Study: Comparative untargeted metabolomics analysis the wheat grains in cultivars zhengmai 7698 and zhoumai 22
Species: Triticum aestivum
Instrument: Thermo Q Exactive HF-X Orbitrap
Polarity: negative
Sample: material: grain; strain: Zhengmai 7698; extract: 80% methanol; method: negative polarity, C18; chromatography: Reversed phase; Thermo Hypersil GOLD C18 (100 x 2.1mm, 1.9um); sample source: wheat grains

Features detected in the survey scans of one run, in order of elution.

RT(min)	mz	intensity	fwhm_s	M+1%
9.22	367.2159	1.9e6	6	-
9.22	694.2884	1.4e6	7	45
9.22	581.3212	1.3e6	4	-
9.22	581.1404	1.3e6	4	-
9.22	447.0642	1.2e6	4	-
9.22	758.2642	1.0e6	8	-
9.22	1481.8668	1.0e6	8	-
9.23	121.0283	7.9e6	25	-
9.23	149.0086	3.9e6	13	-
9.23	224.0269	2.9e6	5	-
9.23	564.0749	2.8e6	4	51
9.23	469.2572	2.7e6	5	23
9.23	531.3170	1.7e6	5	27
9.23	717.5269	1.7e6	39	-
9.23	297.0471	1.6e6	6	-
9.23	275.2017	1.6e6	7	-
9.23	1357.6162	1.2e6	6	-
9.23	621.4373	1.2e6	9	42
9.23	240.0590	1.1e6	5	-
9.24	165.0400	5.8e6	15	-
9.24	350.2700	3.7e6	4	24
9.24	313.0786	2.9e6	5	-
9.24	157.0109	2.7e6	213	-
9.24	1423.5999	2.7e6	7	-
9.24	1114.6213	1.9e6	4	49
9.24	784.5109	1.4e6	22	-
9.24	473.2909	1.3e6	5	-
9.24	418.2578	1.2e6	3	-
9.24	563.3810	1.1e6	5	-
9.24	343.1889	1.0e6	6	-
9.25	769.5029	8.2e6	25	50
9.25	904.2685	7.3e6	10	-
9.25	725.3970	6.9e6	4	42
9.25	679.3913	5.5e6	4	38
9.25	663.2769	4.4e6	6	32
9.25	714.5509	2.6e6	13	-
9.25	770.2999	1.7e6	9	-
9.25	575.4104	1.5e6	11	51
9.25	830.2647	1.4e6	9	-
9.25	1244.2040	1.1e6	6	-
9.25	793.3849	1.1e6	4	-
9.26	972.2556	5.3e6	11	44
9.26	1108.2301	3.0e6	6	47
9.26	1176.2175	1.7e6	6	-
9.26	473.3274	1.4e6	7	36
9.26	731.2643	1.2e6	6	-
9.27	1040.2429	3.9e6	11	46
9.27	906.2733	1.1e6	9	-
9.28	455.3168	1.3e6	7	44
9.28	760.5588	1.2e6	14	-
9.29	311.2956	2.5e6	9	-
9.30	469.3324	3.0e6	5	37
9.30	606.5108	2.9e6	13	45
9.30	453.2014	2.8e6	9	26
9.30	395.2915	2.5e6	4	-
9.30	951.5268	1.9e6	9	62
9.30	715.5545	1.5e6	12	-
9.30	391.3218	1.2e6	7	-
9.30	283.2279	1.0e6	6	-
9.32	971.6111	1.7e6	4	61
9.32	1234.8423	1.2e6	11	-
9.33	656.2412	4.7e6	5	28
9.33	792.2162	1.8e6	5	-
9.33	389.2467	1.5e6	5	-
9.33	651.3601	1.2e6	6	-
9.34	588.2536	6.8e6	5	26
9.34	860.2029	1.2e6	5	-
9.34	928.1916	1.1e6	4	-
9.35	478.2941	7.4e6	5	25
9.35	724.2288	3.4e6	5	28
9.35	546.2817	1.2e6	4	-
9.35	277.1809	1.2e6	9	-
9.36	711.2359	5.1e6	6	30
9.36	812.2811	2.5e6	7	32
9.36	465.3406	2.0e6	13	-
9.36	605.3551	1.3e6	8	-
9.36	390.3015	1.2e6	3	-
9.36	411.2424	1.2e6	6	-
9.36	983.1851	1.0e6	6	-
9.37	643.2483	7.1e6	6	29
9.37	491.3227	3.7e6	5	29
9.37	130.9431	3.3e6	13	-
9.37	779.2236	3.2e6	6	31
9.37	880.2689	1.8e6	7	44
9.37	915.1979	1.7e6	5	-
9.37	775.5368	1.3e6	13	53
9.38	676.3062	5.5e6	6	30
9.38	744.2939	3.4e6	6	31
9.38	847.2105	2.5e6	5	32
9.38	339.1999	2.3e6	12	22
9.38	948.2558	1.5e6	7	32
9.38	634.2965	1.5e6	9	33
9.38	457.2962	1.5e6	10	35
9.38	227.2014	1.2e6	5	-
9.38	552.3311	1.0e6	6	-
9.38	1084.2294	1.0e6	7	-
9.38	1321.8914	1.0e6	4	77
9.39	466.2940	4.6e6	4	23
9.39	239.2014	3.4e6	6	15
9.39	457.3327	2.4e6	4	26
